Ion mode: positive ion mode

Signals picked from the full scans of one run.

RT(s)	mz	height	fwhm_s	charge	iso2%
870	115.962	2.1e1	3	-	-
871	543.212	3.4e1	3	-	-
871	304.974	3.0e1	8	-	-
871	965.536	2.8e1	6	-	-
872	537.192	2.1e1	6	-	-
872	683.150	9.1e0	8	-	-
872	182.965	3.2e1	5	-	-
873	302.979	5.2e1	20	-	-
873	102.128	1.3e1	4	-	-
873	711.223	1.1e1	5	-	-
873	622.622	1.0e1	5	-	-
874	536.189	1.9e1	5	-	-
874	494.483	1.4e1	6	-	-
874	286.919	1.3e1	6	-	-
874	689.137	1.0e1	4	-	-
874	485.286	5.4e1	5	1	-
874	182.960	3.5e1	6	-	-
874	223.992	2.8e1	14	-	-
874	685.122	2.7e1	10	-	-
874	584.477	1.3e1	4	-	-
874	564.551	8.8e0	4	-	-
874	610.631	8.1e0	5	-	-
875	540.203	4.5e1	4	-	-
875	186.982	3.0e1	4	-	-
875	580.564	1.0e1	4	-	-
875	543.205	3.7e1	10	-	-
875	466.423	1.8e1	6	-	-
876	449.265	5.5e1	13	-	-
876	115.968	2.7e1	8	-	-
876	145.957	2.5e1	11	-	-
876	300.986	1.5e1	4	-	-
877	142.991	1.9e1	6	-	-
877	512.730	1.1e1	5	-	-
877	643.134	1.0e1	4	-	-
877	1026.494	8.4e0	4	-	-
877	542.200	3.3e1	4	-	-
877	989.532	1.3e1	10	-	-
877	468.470	1.1e1	3	-	-
878	965.539	2.5e1	9	-	-
878	608.610	1.5e1	5	-	-
878	271.605	1.2e1	5	-	-
878	594.612	1.0e1	5	-	-
878	417.251	2.2e1	5	-	-
878	433.247	2.1e1	8	-	-
878	101.508	1.2e1	6	-	-
879	737.374	4.3e1	4	-	-
879	682.365	3.6e1	3	-	-
879	290.613	3.6e1	9	-	-
879	686.142	1.3e1	5	-	-
879	589.242	7.5e0	4	-	-
879	243.885	4.6e1	5	-	-
879	291.617	2.7e1	12	-	-
879	550.540	9.1e0	3	-	-
880	659.296	4.2e1	3	-	-
880	639.133	2.6e1	8	-	-
880	726.479	1.0e1	5	-	-
880	149.021	9.4e0	3	-	-
880	113.965	9.1e0	4	-	-
880	138.970	8.1e0	6	-	-
880	186.980	3.4e1	5	-	-
880	578.211	2.0e1	4	-	-
880	1021.470	1.9e1	5	-	-
880	648.641	8.1e0	9	-	-
881	271.097	3.6e1	11	-	-
881	1025.511	9.1e0	5	-	-
881	367.629	1.6e1	5	-	-
882	272.095	1.2e1	5	-	-
882	968.546	1.1e1	3	-	-
882	511.225	1.8e1	7	-	-
883	337.271	1.9e1	4	-	-
883	606.616	1.0e1	4	-	-
883	111.521	6.1e1	43	-	-
883	552.548	1.2e1	5	-	-
884	243.890	5.9e1	5	-	-
884	284.918	3.2e1	5	-	-
884	304.977	2.7e1	3	-	-
884	312.262	2.5e1	5	-	-
884	337.282	1.9e1	5	-	-
884	537.185	1.4e1	7	-	-
884	689.138	1.2e1	7	-	-
885	492.455	1.2e1	5	-	-
885	271.599	1.0e1	7	-	-
885	494.799	7.1e0	4	-	-
886	245.884	3.0e1	7	-	-
886	566.567	2.2e1	3	-	-
886	315.273	1.2e1	3	-	-
886	644.605	9.7e0	5	-	-
886	687.121	1.9e1	7	-	-
886	144.981	1.3e1	5	-	-
886	549.513	1.1e1	4	-	-
887	685.136	2.2e1	3	-	-
887	304.977	1.9e1	3	-	-
887	480.452	1.6e1	6	-	-
887	968.526	8.1e0	7	-	-
888	485.284	4.6e1	4	-	-
888	543.207	3.2e1	8	-	-
888	683.124	7.1e0	5	-	-
888	100.011	2.0e1	10	-	-
889	496.469	1.7e1	4	-	-
889	538.528	1.2e1	3	-	-
889	101.012	1.5e1	7	-	-
890	522.496	1.9e1	6	-	-
890	687.146	1.6e1	2	-	-
890	284.914	3.6e1	5	-	-
890	715.187	1.4e1	6	-	-
890	244.890	1.3e1	6	-	-
890	636.660	9.1e0	5	-	-
891	508.268	2.4e1	8	-	-
891	536.529	1.6e1	3	-	-
891	102.131	1.3e1	11	-	-
891	270.602	1.3e1	3	-	-
891	685.149	1.1e1	3	-	-
891	417.237	1.4e1	4	-	-
891	534.504	1.2e1	3	-	-
891	634.617	1.1e1	7	-	-
891	642.121	8.1e0	5	-	-
892	283.284	3.2e1	7	-	-
892	241.887	2.6e1	7	-	-
892	580.588	1.4e1	4	-	-
892	239.245	1.1e1	6	-	-
892	591.558	7.9e0	4	-	-
892	284.919	4.2e1	4	-	-
892	506.252	1.8e1	4	-	-
892	604.586	1.4e1	7	-	-
893	536.519	1.6e1	5	-	-
893	286.910	2.3e1	9	-	-
893	682.162	1.2e1	6	1	-
894	311.257	2.9e1	6	-	-
894	636.632	1.3e1	6	-	-
895	584.489	1.0e1	4	-	-
895	182.966	5.5e1	13	-	-
895	560.507	1.5e1	5	-	-
895	532.497	1.5e1	4	-	-
895	492.456	1.4e1	7	-	-
895	563.536	1.1e1	5	-	-
895	282.912	1.0e1	3	-	-
895	435.255	1.0e1	4	-	-
896	291.617	1.6e1	3	-	-
896	512.509	1.1e1	3	-	-
896	588.550	1.0e1	6	-	-
896	508.486	2.2e1	11	-	-
896	624.644	1.2e1	5	-	-
896	639.667	9.1e0	6	-	-
897	485.291	5.0e1	14	-	-
897	165.994	2.6e1	5	-	-
897	580.204	1.7e1	4	-	-
897	575.529	1.1e1	3	-	-
898	263.238	4.6e1	4	-	-
898	576.550	1.4e1	5	-	-
898	518.473	1.0e1	4	-	-
898	537.522	8.1e0	6	-	-
898	545.401	7.1e0	9	-	-
899	284.912	4.8e1	8	-	-
899	354.336	3.8e1	9	-	-
899	505.247	3.5e1	5	-	-
899	450.278	1.4e1	5	-	-
899	619.591	1.2e1	4	-	-
899	538.215	9.1e0	2	-	-
899	223.990	4.4e1	14	-	-
899	146.982	2.1e1	3	-	-
899	376.323	1.9e1	5	-	-
899	562.533	1.6e1	5	-	-
899	334.165	1.6e1	4	-	-
899	574.543	1.0e1	5	-	-
900	335.173	3.0e1	4	-	-
900	182.193	1.4e1	6	-	-
900	154.974	1.3e1	4	-	-
900	561.530	1.1e1	4	-	-
900	689.143	1.1e1	3	-	-
900	102.512	1.0e1	7	-	-
900	140.997	6.0e1	19	-	-
900	522.502	2.2e1	3	-	-
900	399.393	1.3e1	5	-	-
901	137.970	1.5e1	9	-	-
901	283.280	1.3e1	5	-	-
901	102.507	1.1e1	4	-	-
901	158.960	1.0e1	5	-	-
901	643.134	9.7e0	5	-	-
901	543.207	3.4e1	5	-	-
901	508.271	2.6e1	5	-	-
901	355.334	1.5e1	4	-	-
901	239.245	1.0e1	6	-	-
902	113.965	2.4e1	9	-	-
902	550.533	2.0e1	6	-	-
902	538.537	2.0e1	4	-	-
902	927.251	1.4e1	6	1	-
902	185.993	1.3e1	5	-	-
902	715.212	1.2e1	10	-	-
902	101.966	1.1e1	5	-	-
902	486.295	9.8e0	5	-	-
902	467.282	3.9e1	4	-	-
902	471.265	1.1e1	7	-	-
903	138.978	2.6e1	4	-	-
903	566.558	1.8e1	3	-	-
903	505.260	3.4e1	5	-	-
903	447.252	2.8e1	4	-	-
903	632.604	2.2e1	5	-	-
903	247.884	1.5e1	4	-	-
903	596.617	1.4e1	5	-	-
903	969.577	1.0e1	6	-	-
903	147.953	9.1e0	4	-	-
904	302.979	3.5e1	4	-	-
904	579.554	1.3e1	8	-	-
904	111.859	1.0e1	3	-	-
904	542.444	1.0e1	3	-	-
904	111.749	8.7e0	5	-	-
904	650.648	1.4e1	4	-	-
904	137.965	1.1e1	5	-	-
905	578.566	2.1e1	4	-	-
905	100.960	2.0e1	6	-	-
905	622.642	1.8e1	4	-	-
905	149.027	1.5e1	5	-	-
905	735.461	1.4e1	5	-	-
905	144.986	5.1e1	6	-	-
905	637.320	1.0e1	5	-	-
906	117.962	2.7e1	10	-	-
906	494.801	2.0e1	5	-	-
906	634.629	1.6e1	6	-	-
906	484.497	1.6e1	5	-	-
906	103.955	1.3e1	4	-	-
906	142.993	3.6e1	8	-	-
906	165.995	3.4e1	5	-	-
906	124.964	1.1e1	5	-	-
907	165.991	2.9e1	4	-	-
907	156.992	2.2e1	9	-	-
907	532.486	1.6e1	5	-	-
907	600.549	1.1e1	4	-	-
907	284.913	6.0e1	5	-	-
907	337.266	1.6e1	5	-	-
907	339.338	7.3e0	4	-	-
908	715.194	1.7e1	8	-	-
908	641.124	1.6e1	9	-	-
908	258.918	1.2e1	4	-	-
908	109.518	1.2e1	9	-	-
908	525.502	8.4e0	3	-	-
908	110.019	3.6e1	30	-	-
908	485.290	3.4e1	3	-	-
908	578.559	2.0e1	4	-	-
908	102.127	1.5e1	12	-	-
908	102.506	1.0e1	5	-	-
909	101.508	4.4e1	27	-	-
909	101.011	3.9e1	29	-	-
909	467.286	3.6e1	4	-	-
909	270.278	1.3e1	5	-	-
909	186.982	6.3e1	13	-	-
909	494.468	1.7e1	4	-	-
909	647.632	1.1e1	4	-	-
909	470.468	8.7e0	5	-	-
910	449.270	2.2e1	5	-	-
910	592.567	2.1e1	5	-	-
910	687.145	1.4e1	5	-	-
910	185.990	1.2e1	5	-	-
910	245.881	4.8e1	7	-	-
910	314.285	3.7e1	5	-	-
910	508.489	2.8e1	6	-	-
910	113.969	2.7e1	10	-	-
910	543.211	2.2e1	3	-	-
910	590.554	2.2e1	4	-	-
910	580.204	2.0e1	9	-	-
910	111.889	9.1e0	7	-	-
911	137.969	1.7e1	8	-	-
911	117.965	2.3e1	11	-	-
911	639.165	1.3e1	5	-	-
911	572.522	1.3e1	6	-	-
911	112.087	1.2e1	3	-	-
911	702.692	1.2e1	6	-	-
911	684.152	1.1e1	4	-	-
911	102.011	8.1e0	3	-	-
912	510.497	2.6e1	4	-	-
912	566.570	2.5e1	4	-	-
912	534.501	2.3e1	6	-	-
912	595.609	1.3e1	10	-	-
912	618.606	2.7e1	3	-	-
912	622.626	2.1e1	12	-	-
912	554.573	1.8e1	4	-	-
912	530.467	1.1e1	3	-	-
912	521.493	8.1e0	4	-	-
913	588.540	2.1e1	7	-	-
913	113.523	1.1e1	2	-	-
913	543.200	2.6e1	3	-	-
913	337.275	2.0e1	10	-	-
913	215.887	9.1e0	3	-	-
914	245.885	4.7e1	6	-	-
914	138.981	3.8e1	10	-	-
914	100.961	2.6e1	8	-	-
914	494.814	2.0e1	4	-	-
914	285.908	1.6e1	4	-	-
914	584.598	1.3e1	2	-	-
914	102.092	1.1e1	2	-	-
914	165.993	3.6e1	9	-	-
914	538.539	2.6e1	9	-	-
915	102.131	1.8e1	16	-	-
915	284.915	5.3e1	11	-	-
915	536.524	2.7e1	2	-	-
915	624.645	1.5e1	3	-	-
915	551.552	1.3e1	6	-	-
915	454.800	1.2e1	5	-	-
915	274.908	1.0e1	4	-	-
916	589.239	3.8e1	4	-	-
916	594.603	2.7e1	5	-	-
916	620.618	2.6e1	4	-	-
916	566.557	2.3e1	4	-	-
916	109.523	1.1e1	8	-	-
916	495.484	9.6e0	5	-	-
916	651.633	9.1e0	4	-	-
916	687.144	9.1e0	6	-	-
916	223.991	6.2e1	8	-	-
916	540.548	3.1e1	5	-	-
916	393.209	2.3e1	5	-	-
916	648.646	1.7e1	4	-	-
917	145.960	4.9e1	30	-	-
917	589.248	4.0e1	7	-	-
917	592.578	3.3e1	6	-	-
917	526.527	3.0e1	6	-	-
917	658.631	1.5e1	6	-	-
917	224.990	1.3e1	6	-	-
917	167.989	1.2e1	15	-	-
917	552.548	3.5e1	10	-	-
917	524.518	3.3e1	4	-	-
918	559.136	4.2e1	5	1	-
918	145.956	4.1e1	8	-	-
918	313.908	1.9e1	7	-	-
918	607.594	1.4e1	5	-	-
918	137.966	1.7e1	8	-	-
918	507.472	1.1e1	6	-	-
919	245.881	4.2e1	6	-	-
919	270.281	3.1e1	4	-	-
919	544.488	1.3e1	5	-	-
919	511.494	1.3e1	4	-	-
919	518.475	1.2e1	6	-	-
919	115.967	5.3e1	28	-	-
919	578.567	3.2e1	8	-	-
919	286.913	2.2e1	8	-	-
919	593.573	1.7e1	6	-	-
920	538.526	3.6e1	6	-	-
920	606.594	2.7e1	4	-	-
920	592.596	2.3e1	4	-	-
920	574.539	2.0e1	6	-	-
920	512.510	2.0e1	4	-	-
920	656.616	1.1e1	5	-	-
920	105.958	1.0e1	6	-	-
920	447.268	7.5e0	5	-	-
920	553.544	1.4e1	5	-	-
920	525.531	1.2e1	5	-	-
921	114.016	3.4e1	26	-	-
921	622.634	2.7e1	8	-	-
921	241.892	2.4e1	5	-	-
921	609.609	1.1e1	3	-	-
921	146.980	2.7e1	5	-	-
921	228.198	8.4e0	4	-	-
922	245.885	4.1e1	7	-	-
922	522.511	2.6e1	14	-	-
922	618.596	2.4e1	8	-	-
922	158.968	2.3e1	4	-	-
922	582.603	2.8e1	10	-	-
922	588.538	1.8e1	4	-	-
923	223.995	5.3e1	5	-	-
923	700.675	1.1e1	6	-	-
923	124.965	1.0e1	13	-	-
923	590.566	3.6e1	9	-	-
923	578.578	2.8e1	5	-	-
923	532.476	1.7e1	3	-	-
923	485.290	1.6e1	5	-	-
923	497.491	1.1e1	4	-	-
923	478.437	9.1e0	4	-	-
924	156.994	2.0e1	8	-	-
924	100.961	2.0e1	3	-	-
924	638.664	1.6e1	6	-	-
924	505.453	1.0e1	6	-	-
924	508.278	2.2e1	6	-	-
924	102.128	2.1e1	11	-	-
924	644.625	2.0e1	4	-	-
924	563.525	1.7e1	5	-	-
924	113.513	1.1e1	3	-	-
924	149.949	9.1e0	6	-	-
925	186.981	5.4e1	16	-	-
925	284.914	4.2e1	4	-	-
925	602.566	2.5e1	3	-	-
925	480.448	1.5e1	7	-	-
925	634.635	2.7e1	6	-	-
925	560.508	2.4e1	8	-	-
925	541.226	2.2e1	6	-	-
925	225.000	1.2e1	3	-	-
925	501.376	9.1e0	5	-	-
926	604.575	2.5e1	6	-	-
926	552.559	3.7e1	7	-	-
926	453.791	3.3e1	19	-	-
926	606.601	3.1e1	5	-	-
926	142.997	2.9e1	6	-	-
926	103.961	1.4e1	6	-	-
926	136.024	1.2e1	5	-	-
927	662.660	2.2e1	14	-	-
927	102.081	1.0e1	3	-	-
927	592.581	3.8e1	11	-	-
927	562.534	3.1e1	5	-	-
927	594.605	2.9e1	6	-	-
927	636.644	2.6e1	16	-	-
927	569.568	1.1e1	8	-	-
927	111.777	1.0e1	6	-	-
927	521.501	9.1e0	4	-	-
